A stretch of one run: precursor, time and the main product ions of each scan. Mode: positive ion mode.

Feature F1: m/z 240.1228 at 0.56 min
70.9587:14 88.9692:11 132.9588:24 155.9750:5 164.0712:11 170.9745:22 174.9694:7 194.1180:11 198.9695:29 209.9856:11 216.9802:100 220.8857:5 234.9910:32 240.1237:29

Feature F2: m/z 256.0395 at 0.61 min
81.0341:3 165.0706:3 171.0242:3 178.1060:3 182.0971:48 187.0181:12 192.0664:3 197.0031:4 210.0923:27 215.0137:47 228.1029:44 228.1243:4 233.0245:100 234.0280:3

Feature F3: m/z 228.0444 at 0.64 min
86.0971:6 127.0400:3 128.9509:2 130.0081:3 159.0237:5 163.9408:6 182.0973:25 182.1177:4 187.0187:19 200.1283:8 201.0078:3 205.0293:100 210.1127:7 228.0473:6

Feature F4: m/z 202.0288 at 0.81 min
86.0972:4 101.9506:4 130.0084:15 133.0079:3 142.9927:2 148.0188:7 156.1027:5 156.1388:4 156.1752:7 160.0757:3 161.0029:13 179.0136:8 184.0971:7 184.1338:100

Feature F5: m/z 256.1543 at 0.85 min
165.0707:4 171.0242:4 178.1061:7 182.0972:45 187.0181:13 192.0662:4 196.1168:4 197.0036:4 210.0922:25 214.9259:4 215.0137:46 228.1028:40 233.0245:100 238.1273:4

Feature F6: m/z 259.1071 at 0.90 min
86.0607:5 127.0394:4 146.0604:16 159.0238:3 187.0189:14 195.9600:2 205.0296:100 206.0329:2 231.0446:10 241.0292:27 241.0971:13 242.1396:10 259.1080:6

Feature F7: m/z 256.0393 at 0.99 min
163.0193:3 165.0705:3 171.0238:3 178.1064:6 182.0971:46 187.0184:12 196.1162:4 210.0922:23 214.9258:5 215.0136:41 228.1029:39 232.9346:3 233.0246:100 238.1268:4

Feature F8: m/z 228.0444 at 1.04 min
86.0972:5 128.9510:2 130.0087:5 148.0193:4 159.0236:5 163.9406:9 182.0972:20 182.1178:3 187.0187:19 200.1280:4 205.0294:100 210.1129:6 228.0474:7

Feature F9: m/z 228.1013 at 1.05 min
127.0391:5 128.9516:5 130.0080:6 151.0868:7 159.0234:7 163.9408:13 182.0974:34 183.0817:5 187.0187:24 193.0974:5 200.1279:8 205.0294:100 210.1132:8 228.1019:64

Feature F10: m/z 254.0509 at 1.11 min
127.0395:7 167.0196:26 177.1026:5 185.0302:73 186.0328:4 188.0715:5 195.0144:9 201.0248:6 203.0406:20 213.0251:74 214.0264:5 231.0359:100 232.0367:7 236.1294:4

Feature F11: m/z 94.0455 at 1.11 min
53.0194:3 62.0247:83 71.0299:100 80.0352:2 82.0146:7

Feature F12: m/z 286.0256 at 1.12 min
154.9681:6 172.9789:20 190.9893:69 191.9899:5 217.0053:15 226.9899:12 240.9537:15 245.0003:93 246.0014:10 258.9643:13 263.0110:100 264.0123:10 281.0231:4 286.0280:3

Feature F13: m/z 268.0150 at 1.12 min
172.9789:18 190.9892:81 191.9902:6 202.9714:11 203.9728:27 217.0051:7 220.9825:32 221.9835:100 222.9791:13 226.9895:5 240.9542:8 244.9999:33 258.9646:10 263.0110:25

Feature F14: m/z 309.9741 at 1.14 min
84.0816:3 129.1392:4 222.9433:7 240.9538:100 241.0032:4 241.9547:14 246.0018:4 258.9643:88 259.9654:11 264.0119:4 268.9489:5 276.9751:7 286.9599:12 304.9710:5

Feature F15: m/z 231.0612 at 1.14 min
129.0037:9 143.0193:7 157.0349:9 167.0194:34 171.0143:7 173.0301:8 185.0299:100 189.0249:9 190.0358:10 195.0143:9 201.0249:10 203.0405:29 208.0461:21 213.0249:64

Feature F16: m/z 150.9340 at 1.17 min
66.0197:5 68.9829:21 82.0145:44 86.9934:10 100.0250:13 110.0092:100 128.0197:85 146.0302:2

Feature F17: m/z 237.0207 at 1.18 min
84.9604:10 109.0290:5 154.9679:7 172.9787:30 176.0924:4 186.0314:7 190.9891:100 191.9901:9 196.0460:7 200.9380:13 214.0049:9 214.0270:5 214.0567:6 218.9490:51

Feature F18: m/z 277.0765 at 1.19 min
129.0038:57 147.0142:51 155.0194:60 159.0143:24 167.0194:19 171.0144:20 173.0301:25 185.0302:23 189.0249:65 231.0386:21 240.9538:53 258.9293:26 258.9639:51 277.0776:100

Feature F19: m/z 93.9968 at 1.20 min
53.0194:3 62.0247:90 71.0299:100 80.0352:3 82.0146:9

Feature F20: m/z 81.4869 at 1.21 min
53.0193:3 62.0247:87 71.0299:100

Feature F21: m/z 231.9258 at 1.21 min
167.0195:29 168.0210:24 185.0300:100 186.0317:86 190.0349:10 191.0379:10 203.0406:22 204.0421:26 208.0462:30 209.0479:21 213.0250:26 214.0265:53 221.9426:10 231.9274:9

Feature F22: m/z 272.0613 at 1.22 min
185.0302:16 203.0406:9 203.9320:13 213.0251:11 220.9819:16 221.9434:14 226.0569:10 231.0358:33 231.9268:100 243.9528:10 244.0674:14 249.0141:16 249.9373:83 261.9631:12

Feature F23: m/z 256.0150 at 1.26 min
84.9604:17 169.0169:29 186.9231:23 187.0275:78 204.9334:16 205.0380:27 214.9182:34 214.9887:24 215.0228:79 218.9844:14 232.9286:50 232.9998:56 233.0338:100 250.9384:17

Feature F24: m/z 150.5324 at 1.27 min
66.0197:5 68.9829:23 82.0145:44 86.9935:10 100.0250:12 110.0093:100 128.0197:81 146.0306:2

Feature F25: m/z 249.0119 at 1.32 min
129.0038:9 147.0143:8 155.0193:7 166.9595:22 179.9913:30 184.9701:100 185.0300:13 189.0249:8 202.9809:48 203.0405:14 208.0460:8 226.0568:18 231.0356:13 231.9267:11

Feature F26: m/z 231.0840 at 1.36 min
129.0037:10 143.0189:9 147.0143:11 157.0354:11 167.0197:39 184.9706:10 185.0302:100 190.0358:10 201.0248:12 203.0412:29 208.0464:25 213.0022:14 213.0258:63 231.0853:95

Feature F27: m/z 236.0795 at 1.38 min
133.0169:4 149.0115:100 162.0433:14 176.0590:19 177.0669:21 192.0902:7 218.8606:10 236.0805:51

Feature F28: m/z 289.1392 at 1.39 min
112.8962:2 128.0708:1 186.9124:1 198.0998:1 199.1082:17 212.8524:16 214.8506:10 215.9655:1 220.8587:4 229.1191:9 231.9393:3 253.1180:1 271.1343:1 289.1403:100

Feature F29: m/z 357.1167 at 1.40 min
112.8960:5 180.9046:18 193.9830:6 196.8786:25 198.8767:28 212.8525:100 214.8507:80 218.8605:11 220.8590:21 236.8332:13 237.1579:5 238.8688:6 338.7813:58 357.1204:20

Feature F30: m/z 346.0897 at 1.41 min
112.8961:3 180.9048:9 183.9603:9 196.8785:4 202.0686:3 202.8865:2 212.8526:100 214.8510:5 218.8606:6 226.0697:2 227.0799:3 234.8351:4 328.1014:6

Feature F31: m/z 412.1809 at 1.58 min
85.0292:12 86.0608:16 88.0764:17 100.0764:9 127.0395:6 145.0501:7 214.1080:11 232.1184:21 250.0932:6 250.1286:22 358.1527:6 364.1609:11 376.1655:14 394.1733:100

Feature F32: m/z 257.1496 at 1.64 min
85.0289:4 96.0448:100 129.1024:3 167.1179:12 168.0654:47 179.0811:2 198.0762:4 239.1029:4 240.0857:2 257.1490:72

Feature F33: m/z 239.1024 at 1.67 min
70.0660:5 84.0816:7 110.0608:4 122.0606:21 130.0867:4 144.0661:4 144.1024:6 149.1078:4 168.0659:4 179.1188:3 193.0975:7 221.0929:4 222.0759:5 239.1020:100

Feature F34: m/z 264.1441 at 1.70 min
72.0816:10 97.0291:16 116.0712:35 144.0661:14 166.0536:20 186.0766:11 196.0973:9 214.1080:54 218.1028:10 228.1239:8 232.1187:12 246.0984:18 246.1340:100 264.1438:51

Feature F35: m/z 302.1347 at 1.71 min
70.0659:89 85.0292:17 97.0291:7 126.0555:12 127.0395:9 128.0711:63 140.0347:100 140.0708:12 155.0819:11 256.1298:7 284.0769:9 284.1157:11 284.1522:7 302.1314:76

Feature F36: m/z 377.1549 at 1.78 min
72.0816:91 111.0444:26 128.0712:29 136.0762:30 150.0918:31 204.0990:50 216.1235:49 244.9519:32 245.1151:40 298.1298:29 311.1252:87 341.1367:39 359.1480:51 377.1548:100

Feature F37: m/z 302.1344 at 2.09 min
70.0660:19 85.0293:9 97.0290:6 125.0477:7 127.0396:6 128.0712:54 140.0347:54 140.0703:6 182.0796:5 256.1289:7 257.1125:4 284.0770:8 284.1154:8 302.1339:100

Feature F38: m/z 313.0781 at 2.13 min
85.0290:3 97.0292:7 127.0393:3 152.0323:5 156.0776:4 169.0362:27 185.0423:4 224.0535:13 234.0752:3 278.0646:8 295.0674:7 295.1285:3 296.0753:100 313.0759:28

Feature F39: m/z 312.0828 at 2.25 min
72.0817:43 97.0293:11 110.0720:9 118.0869:75 127.0396:7 168.0661:10 169.0358:7 250.0829:7 266.0781:81 276.0628:8 276.1081:7 294.0713:15 294.1169:15 312.0821:100

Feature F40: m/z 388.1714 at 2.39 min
70.0659:51 81.0343:23 97.0292:40 130.0506:23 148.0614:27 226.0695:20 256.0942:77 316.0589:18 342.1679:47 352.1533:19 370.1086:20 370.1638:19 371.1465:41 388.1705:100

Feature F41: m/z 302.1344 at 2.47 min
70.0659:100 125.0477:13 126.0558:4 127.0871:6 128.0711:11 140.0349:5 140.0710:10 155.0820:15 178.0505:5 205.0825:6 256.0819:4 256.1296:5 284.1155:7 302.1334:67

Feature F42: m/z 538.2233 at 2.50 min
72.0816:78 97.0284:8 130.0498:10 148.0608:58 243.9921:7 244.0938:8 247.1297:100 255.9900:19 256.0811:10 274.0012:7 316.0121:20 328.0109:7 346.0217:14 538.2153:13

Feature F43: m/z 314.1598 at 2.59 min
152.0324:5 169.0364:3 176.1075:3 185.0426:5 218.1183:6 224.0538:15 234.0748:2 260.1286:2 278.0619:7 278.1387:5 296.0751:100 296.1529:2 297.0779:7 314.1605:6

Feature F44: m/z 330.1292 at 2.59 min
70.0659:11 97.0291:20 126.0556:15 138.0556:9 168.0656:9 169.0614:23 187.0722:25 198.0887:100 237.0879:16 277.0831:19 284.1606:11 295.0933:12 312.1098:11 313.1027:10

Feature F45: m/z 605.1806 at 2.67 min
85.0292:4 196.0981:3 216.1238:5 242.0513:3 244.1192:8 262.1297:16 263.1322:6 296.0753:19 299.0735:5 314.0859:100 353.0840:22 371.0949:5 407.0952:7 425.1056:35

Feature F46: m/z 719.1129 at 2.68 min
228.0182:3 258.0294:7 300.0403:20 312.0418:7 330.0504:7 348.0616:12 369.0619:18 410.0082:21 423.0742:5 428.0190:100 441.0839:68 446.0311:4 513.1063:7 531.1165:15

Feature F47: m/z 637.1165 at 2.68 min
243.9910:11 255.9908:75 274.0005:20 298.0025:17 310.0020:14 316.0127:100 328.0127:89 346.0232:76 364.0326:14 367.0224:55 385.0338:64 439.0473:24 457.0558:82 529.0735:10

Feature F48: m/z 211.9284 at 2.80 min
124.0398:100 152.0711:16

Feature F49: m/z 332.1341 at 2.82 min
70.0660:21 81.0342:15 130.0505:21 134.0604:15 152.0712:45 157.0979:14 170.0817:84 182.0816:18 245.1145:23 286.1009:13 296.1152:23 314.1240:68 315.1193:13 332.1326:100

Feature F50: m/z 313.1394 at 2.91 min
88.0401:4 150.0588:5 151.0622:4 169.0360:4 224.0537:15 231.0887:4 239.0121:13 267.0072:6 277.0939:25 278.0637:6 285.0179:9 295.1043:7 296.0750:100 313.1407:13

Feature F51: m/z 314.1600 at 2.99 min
84.0452:2 130.0505:2 152.0325:4 152.0560:3 186.0080:3 224.0537:14 240.0167:2 278.0641:6 278.0910:3 278.1399:4 296.0750:100 296.1525:3 297.0786:6 314.1598:8

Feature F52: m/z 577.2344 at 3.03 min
70.0659:3 116.0707:5 158.0931:3 187.0723:4 204.0985:49 274.1405:5 302.1337:5 317.1480:4 319.1194:4 319.1624:100 485.2856:3 559.2308:5 574.5547:3 577.2407:22

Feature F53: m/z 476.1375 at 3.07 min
52.9027:2 52.9054:2 97.0287:2 203.0517:3 224.0526:4 275.0747:8 278.0628:13 296.0729:10 314.0826:11 329.0839:2 347.0956:9 386.1067:6 458.1264:43 476.1357:100

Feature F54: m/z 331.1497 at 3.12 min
85.0291:21 88.0764:18 97.0291:29 108.0814:40 130.0503:62 134.0604:33 152.0710:95 166.0864:26 170.0816:100 187.0725:19 205.0554:27 226.0717:70 313.1426:25 314.1246:46

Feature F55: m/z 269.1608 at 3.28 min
70.0660:8 87.0448:30 97.0290:8 110.0719:100 138.0666:7 156.0773:27 165.1029:11 183.1134:36 191.0820:6 209.0929:7 223.0807:20 223.1562:16 251.1029:7 251.1507:15

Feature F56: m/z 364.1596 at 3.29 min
73.0291:19 97.0291:25 128.0717:22 130.0868:100 132.0660:25 144.1026:74 146.0817:27 160.0974:36 186.1126:21 214.1073:25 231.1350:32 232.1191:57 328.1404:21 346.1522:82

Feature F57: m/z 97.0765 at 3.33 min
53.0030:1 69.0343:10 70.0660:11 71.0137:1 97.0767:100

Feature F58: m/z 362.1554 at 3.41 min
70.0660:26 72.0816:76 81.0342:18 97.0290:23 130.0871:23 134.0452:34 182.0817:100 183.1135:21 200.0922:65 201.1239:49 245.0774:25 316.1531:44 344.1334:23 344.1809:32

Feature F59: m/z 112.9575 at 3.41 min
70.0296:100 95.0247:8 96.0087:59

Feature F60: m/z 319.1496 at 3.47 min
70.0660:16 72.0816:62 127.0395:14 144.1025:91 150.0921:25 154.0502:16 175.1081:22 187.1070:13 204.0990:22 216.1239:30 253.1189:100 265.1189:15 283.1301:38 301.1423:44

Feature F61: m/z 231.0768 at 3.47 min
88.0764:3 123.0921:41 153.1028:2 195.1132:9 213.1238:100 214.1078:4 214.1278:2

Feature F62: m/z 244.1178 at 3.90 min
70.0660:62 84.0452:31 97.0292:65 116.0712:50 120.0815:21 130.0505:100 158.0930:16 173.0926:20 180.0659:42 198.0771:17 198.1122:16 226.0712:57 226.1076:22 244.1207:91

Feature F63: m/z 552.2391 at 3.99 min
85.0388:6 86.0975:8 132.1023:20 144.1034:6 230.1396:12 241.0860:6 248.1501:12 258.1350:16 259.0950:6 276.1452:100 294.8788:5 340.2800:5 357.8326:6

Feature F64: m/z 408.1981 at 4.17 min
221.1294:17 249.1244:7 251.1395:6 269.1497:10 270.1344:11 275.1241:7 288.1090:7 324.1575:13 326.1623:10 344.1714:100 354.1597:8 362.1828:11 372.1679:44 390.1793:66

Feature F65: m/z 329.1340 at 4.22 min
70.0659:92 126.0555:29 166.0538:20 168.0659:21 169.1341:98 175.1194:17 182.0817:40 197.1290:24 263.1404:24 283.0514:30 311.0472:23 311.1269:25 311.1695:30 329.1379:100

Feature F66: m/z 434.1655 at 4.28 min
70.0660:9 72.0817:11 85.0291:7 97.0290:9 182.0823:9 212.0925:31 272.1234:10 284.1133:21 368.1363:17 370.1520:17 386.1467:41 398.1465:51 416.1568:100 434.1717:76

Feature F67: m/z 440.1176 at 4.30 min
69.0340:5 73.0292:5 81.0342:4 97.0290:7 127.0392:5 152.0571:18 188.0570:4 296.1004:100 304.0841:6 314.0904:4 332.1042:25 374.1097:5 404.1016:6 422.1060:17

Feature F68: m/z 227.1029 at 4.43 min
70.0660:13 86.0972:26 97.0292:12 140.0352:11 163.0872:33 181.0670:12 181.0976:12 182.0821:15 187.0187:14 205.0287:24 209.0923:34 210.0765:17 210.1127:11 227.1018:100

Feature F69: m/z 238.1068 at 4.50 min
97.0291:9 109.0291:30 110.0720:20 123.0449:10 142.0503:14 154.0506:13 164.0711:22 165.0554:20 174.0921:9 192.0664:66 192.1021:100 210.0769:9 220.0610:10 220.0974:16

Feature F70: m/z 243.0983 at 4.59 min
70.0659:3 114.0556:5 115.0591:3 122.0686:3 135.1005:3 153.0746:2 162.0918:6 163.0953:43 180.1025:13 181.1058:100 182.1082:2 225.0950:8

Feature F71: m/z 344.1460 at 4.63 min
97.0290:3 127.0395:4 136.0759:8 140.0348:4 144.0659:3 148.0761:56 165.0551:13 182.0816:14 194.0817:100 260.0923:5 280.1189:37 298.1308:6 308.1140:38 326.1246:41

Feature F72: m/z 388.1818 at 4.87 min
85.0292:5 110.0605:4 145.0501:4 179.1185:41 207.1134:97 209.1292:19 226.1081:8 226.1557:11 256.0934:17 304.1667:100 316.1667:10 334.1771:31 352.1875:24 370.1987:15

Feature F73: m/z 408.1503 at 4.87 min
86.0973:8 194.1180:8 196.1336:6 252.1234:7 270.1342:15 276.1500:6 325.1403:19 326.1614:11 344.1713:100 354.1558:15 362.1828:6 372.1664:88 373.1619:6 390.1780:48

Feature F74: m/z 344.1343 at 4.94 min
70.0660:20 84.0816:29 97.0292:12 130.0868:17 136.0764:12 165.0552:12 182.0815:26 194.0811:18 212.0914:17 216.1028:40 280.1188:38 308.1139:57 326.1245:100 344.1391:84

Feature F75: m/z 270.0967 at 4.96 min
70.0659:8 72.0816:6 84.0452:4 84.0815:4 85.0292:5 97.0291:5 110.0718:3 122.0606:10 156.0775:3 180.0638:11 234.0756:4 252.0869:36 252.1228:4 270.0964:100

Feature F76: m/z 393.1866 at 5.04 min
70.0660:51 72.0816:28 84.0816:36 86.0608:24 86.0972:25 110.0720:26 130.0865:46 237.1234:23 255.1349:85 309.1459:31 357.1685:29 375.1743:37 376.1606:41 393.1838:100

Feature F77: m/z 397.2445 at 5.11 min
97.0292:4 195.1133:100 247.0802:5 288.0866:8 289.0909:27 336.1035:4 338.1208:5 349.1119:5 351.1267:7 379.1218:65 380.1282:5 380.1932:12 381.1779:5 397.2449:50

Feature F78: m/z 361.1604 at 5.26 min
70.0660:53 72.0816:52 81.0342:23 84.0816:26 97.0291:57 110.0718:24 130.0866:29 181.0980:22 182.0817:33 199.1083:98 325.1421:23 343.1133:27 343.1530:42 361.1650:100

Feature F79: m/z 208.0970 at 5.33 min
69.0343:4 70.0659:7 84.0451:7 134.0605:5 136.0760:7 145.0652:8 152.0709:4 162.0550:12 162.0668:7 162.0917:77 180.0660:23 181.0976:10 190.0863:4 208.0963:100

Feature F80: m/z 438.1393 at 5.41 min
70.0660:30 86.0972:22 88.0401:35 132.1025:18 144.1025:62 166.0536:18 230.1396:24 240.1237:20 258.1344:43 276.1455:69 288.0873:19 402.1774:36 420.1861:40 438.1452:100

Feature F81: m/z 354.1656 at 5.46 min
70.0659:19 110.0719:10 115.0872:13 156.0773:20 175.0873:39 193.0977:100 207.1135:25 221.1293:23 228.0987:9 259.1294:15 265.1188:24 269.1143:10 337.1418:11 354.1606:95

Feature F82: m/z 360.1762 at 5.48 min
70.0660:33 72.0816:79 86.0972:23 97.0290:26 116.0712:33 146.0817:37 181.0978:30 182.1184:29 199.1082:100 216.1238:47 217.1190:24 222.1133:28 295.1664:70 343.1894:25

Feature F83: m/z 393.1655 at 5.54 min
70.0660:21 72.0816:8 84.0816:6 86.0973:15 97.0291:5 110.0721:10 116.0715:6 144.1026:11 146.0812:5 213.0765:7 218.1398:6 231.0878:6 375.1645:8 393.1703:100

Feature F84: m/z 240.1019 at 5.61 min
70.0659:2 76.0401:60 84.0451:2 97.0767:3 119.0497:26 148.0760:6 165.0551:4 165.1026:2 181.0860:4 194.0817:25 194.1180:4 222.0772:3 222.1135:7 240.1033:100

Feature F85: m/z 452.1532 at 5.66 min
70.0660:14 86.0972:5 110.0719:5 166.0504:28 167.0582:6 176.0710:8 187.0724:5 194.0817:6 209.0928:5 221.1297:4 251.1392:7 302.1035:20 320.1140:100 368.1816:5

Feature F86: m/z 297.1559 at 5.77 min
70.0659:18 72.0816:9 86.0972:11 95.0611:14 110.0719:60 120.0814:7 141.1027:10 156.0773:100 165.1022:7 177.1028:27 235.1561:31 279.1461:38 280.1192:8 280.1753:12

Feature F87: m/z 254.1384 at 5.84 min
87.0449:14 88.0764:27 100.0764:27 114.0920:13 126.0919:43 136.1125:10 140.1074:96 166.0866:17 167.0708:100 208.0972:52 218.1185:49 236.0924:11 236.1290:38 254.1420:94

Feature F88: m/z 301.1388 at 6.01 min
70.0660:19 154.0868:28 169.0977:15 184.1534:9 199.0760:11 205.0980:15 219.1136:11 223.1087:68 227.0712:25 237.1241:17 241.1191:72 255.1348:24 283.1311:51 301.1432:100

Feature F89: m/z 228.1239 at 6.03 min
61.0115:3 70.0659:71 87.0270:6 133.0322:100 153.0914:5 183.1496:3

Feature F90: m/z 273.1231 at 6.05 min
70.0659:10 84.0815:5 86.0972:5 110.0607:18 116.0712:24 119.0608:5 123.0447:5 128.0712:17 130.0867:66 144.1024:6 165.0552:9 213.1241:5 227.1398:13 273.1225:100

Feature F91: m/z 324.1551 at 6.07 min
70.0659:95 84.0452:14 96.0450:30 102.0556:7 111.0445:5 116.0711:100 121.0654:9 128.0710:5 162.0918:12 181.0977:100 192.1021:5 209.0927:40 221.1291:5 306.1370:10

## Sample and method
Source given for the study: cereal vinegar sediment (food)
MS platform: Q Exactive HF-X
Method: positive mode, HSS T3, Q Exactive HF-X
Material: cereal vinegar sediment
Extract: 80% methanol
Dataset: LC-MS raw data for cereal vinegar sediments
